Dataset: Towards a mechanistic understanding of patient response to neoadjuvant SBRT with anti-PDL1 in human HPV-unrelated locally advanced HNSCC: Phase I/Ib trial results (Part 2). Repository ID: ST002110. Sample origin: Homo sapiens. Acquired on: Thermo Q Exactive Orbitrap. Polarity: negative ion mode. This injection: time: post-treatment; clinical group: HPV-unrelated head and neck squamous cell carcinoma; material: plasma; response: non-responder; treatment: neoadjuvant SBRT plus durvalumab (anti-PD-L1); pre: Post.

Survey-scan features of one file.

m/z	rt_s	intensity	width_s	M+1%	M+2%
141.016	41	4.4e7	6	4	1
305.023	41	4.0e6	6	8	2
387.026	41	2.1e6	6	10	-
164.071	41	1.3e6	2	-	-
469.029	41	8.9e5	5	-	-
537.017	41	6.1e5	6	16	-
552.991	41	5.2e5	5	15	-
485.003	41	4.8e5	4	13	-
551.032	41	3.8e5	5	17	-
567.006	41	2.7e5	5	14	-
91.029	41	2.1e5	5	-	-
127.000	42	2.3e7	7	3	1
112.984	42	5.5e6	9	-	-
291.007	42	3.9e6	6	7	2
209.004	42	2.7e6	6	5	1
373.010	42	2.6e6	6	9	-
156.990	42	1.9e6	6	4	7
358.995	42	1.6e6	6	9	-
455.014	42	1.1e6	6	13	-
194.988	42	9.7e5	7	-	-
388.984	42	9.4e5	5	9	9
320.997	42	8.6e5	6	9	7
142.974	42	8.3e5	7	-	-
403.000	42	7.6e5	6	11	8
306.981	42	7.3e5	6	9	-
203.082	42	3.9e5	3	-	-
238.994	42	3.2e5	4	-	-
145.097	42	3.0e5	8	-	-
634.994	42	2.9e5	5	-	-
619.020	42	2.7e5	6	-	-
276.992	42	1.9e6	6	8	2
440.998	42	8.1e5	6	-	-
470.987	42	6.5e5	5	-	-
702.981	42	1.9e5	5	-	-
538.975	42	4.2e5	5	13	-
374.969	43	5.4e5	5	11	-
508.985	43	3.3e5	5	14	-
605.004	43	2.7e5	5	-	-
590.988	43	1.8e5	5	19	-
523.001	43	5.2e5	5	-	-
456.972	43	4.7e5	5	13	-
426.982	43	4.3e5	5	9	-
620.978	43	3.0e5	5	19	-
524.959	43	2.7e5	4	13	-
606.962	43	2.2e5	5	16	-
494.970	43	1.9e5	4	-	-
262.976	44	8.9e5	5	5	-
344.979	44	7.8e5	5	9	-
330.964	44	3.3e5	5	-	-
360.953	44	2.9e5	5	-	-
442.956	44	2.6e5	5	-	-
292.966	44	3.7e5	6	9	-
180.972	45	3.2e5	6	-	-
128.958	45	2.7e5	9	-	-
248.960	45	2.6e5	5	-	-
99.005	46	9.4e5	5	2	-
181.009	46	3.6e5	4	-	-
113.021	46	2.9e5	4	-	-
331.000	46	2.4e5	3	-	-
316.984	46	2.3e5	3	-	-
248.997	46	2.1e5	3	-	-
166.993	47	3.5e5	5	-	-
84.989	47	6.2e5	7	-	-
218.949	47	4.2e5	4	-	-
232.965	47	3.4e5	4	-	-
152.977	47	2.3e5	6	-	-
234.924	48	1.9e5	4	-	-
190.954	49	4.8e5	4	-	-
206.928	49	2.1e5	4	-	-
204.970	49	1.9e5	5	-	-
162.959	49	4.4e5	5	-	-
228.931	49	2.5e5	4	-	-
244.906	49	2.1e5	4	-	-
178.933	49	1.8e5	7	-	-
188.938	50	1.9e5	5	-	-
100.984	51	2.0e5	10	-	-
100.998	51	2.6e5	6	-	-
180.066	52	5.3e5	3	8	-
130.086	53	2.9e6	3	7	-
134.893	54	5.0e5	25	-	-
91.029	54	2.0e5	10	-	-
94.979	59	2.4e5	51	-	-
91.029	65	2.1e5	10	-	-
91.029	71	2.2e5	6	-	-
129.054	74	4.6e5	16	6	-
164.071	81	6.9e5	15	9	-
178.050	82	2.6e5	8	7	-
380.714	94	2.5e5	41	-	-
98.023	100	3.9e5	46	4	-
75.007	100	2.7e5	54	-	-
85.003	100	2.5e5	46	-	-
83.024	103	2.6e6	51	3	-
103.013	103	1.2e6	42	2	-
115.050	103	5.1e5	40	-	-
68.013	103	5.0e5	52	-	-
113.034	103	3.8e5	44	-	-
86.023	103	3.7e5	51	-	-
82.028	103	3.2e5	54	-	-
92.024	103	2.8e5	49	-	-
74.023	103	2.7e5	47	-	-
95.024	103	1.8e5	49	-	-
170.118	103	4.9e6	1	10	-
109.039	103	5.2e5	24	7	-
91.029	103	3.6e5	17	-	-
263.104	103	3.0e5	2	14	-
245.093	104	2.5e7	1	14	-
203.082	104	6.2e6	1	12	-
121.028	104	9.7e5	9	7	-
172.990	104	7.4e5	1	7	-
276.000	104	6.3e5	1	-	-
615.256	104	2.8e5	1	-	-
271.070	104	2.0e5	1	-	-
385.150	104	1.7e6	1	20	-
224.061	104	1.3e6	1	22	-
179.057	104	8.4e5	1	-	-
212.002	104	6.0e5	1	-	-
238.077	104	4.5e5	1	23	-
369.155	104	1.4e7	2	20	3
256.155	104	2.4e5	2	14	-
437.143	104	2.0e5	2	-	-
187.006	105	9.7e6	1	7	4
230.996	105	3.3e6	1	9	-
289.075	105	2.4e6	2	13	4
223.097	105	8.5e5	1	13	-
263.628	105	8.0e5	1	26	-
312.823	105	7.3e5	58	-	-
410.082	105	6.8e5	1	19	-
279.614	105	5.1e5	1	-	-
150.055	105	4.1e5	2	-	-
383.135	105	4.0e5	1	20	-
151.039	105	2.5e5	1	-	-
178.066	105	2.2e5	1	-	-
307.086	105	2.1e5	1	-	-
467.156	105	2.0e5	1	40	-
254.623	105	1.2e6	1	31	-
168.988	105	1.1e6	1	-	-
157.086	105	7.5e5	2	8	-
367.140	105	5.2e5	2	18	-
212.979	105	4.2e5	1	-	-
270.171	105	3.2e5	1	-	-
185.074	105	2.2e5	1	16	-
157.122	105	1.9e5	30	16	-
723.323	106	1.9e5	1	-	-
353.160	106	1.2e8	1	20	3
707.328	106	9.6e6	1	41	10
309.101	106	6.1e6	2	12	4
177.127	106	2.5e6	1	12	-
199.006	106	1.6e6	2	7	-
329.000	106	1.3e6	2	15	34
215.001	106	1.1e6	2	7	24
421.148	106	8.8e5	2	20	-
448.009	106	5.9e5	2	17	-
389.137	106	4.4e5	2	23	45
245.049	106	4.3e5	1	-	-
729.310	106	3.6e5	1	-	-
206.942	106	3.0e5	25	-	-
593.245	106	3.0e5	2	30	9
87.007	106	2.9e5	6	-	-
178.965	106	2.5e5	2	-	-
124.050	106	2.4e5	13	-	-
383.153	106	2.1e5	2	22	-
599.204	106	1.9e5	2	27	35
136.039	106	3.8e5	2	-	-
328.162	106	2.3e5	2	36	-
273.080	107	3.3e7	1	13	4
171.102	107	8.2e5	7	-	-
231.123	107	6.1e5	2	12	-
627.248	107	6.0e5	1	34	-
503.138	107	3.5e5	1	21	36
202.987	107	3.5e5	4	6	-
115.075	107	2.7e5	12	-	-
246.950	107	9.9e5	1	-	-
464.003	107	5.9e5	1	19	-
221.081	107	5.8e5	2	12	-
174.955	107	5.3e5	5	-	-
271.065	107	4.7e5	1	-	-
188.971	107	4.3e5	4	4	-
453.147	107	3.0e5	1	-	-
453.216	107	2.6e5	1	-	-
464.301	107	2.5e5	1	-	-
207.105	107	2.3e5	2	-	-
201.112	107	1.9e5	2	-	-
159.102	107	5.4e5	2	7	-
193.086	107	2.2e5	2	-	-
432.014	108	7.1e5	2	15	-
214.144	108	5.6e5	2	11	-
299.044	108	4.9e5	4	-	-
312.127	108	2.7e5	2	14	-
248.080	108	2.1e5	2	24	-
205.086	108	1.9e6	2	12	-
367.158	108	1.1e6	2	19	-
223.097	108	7.7e5	2	13	24
185.117	108	7.1e5	2	8	-
161.096	108	6.4e5	2	11	-
215.128	108	5.0e5	2	12	-
207.102	109	2.1e7	2	13	-
163.112	109	4.4e6	2	11	-
241.086	109	2.2e7	2	16	1
239.077	109	6.6e6	6	4	-
285.083	109	3.7e6	6	8	7
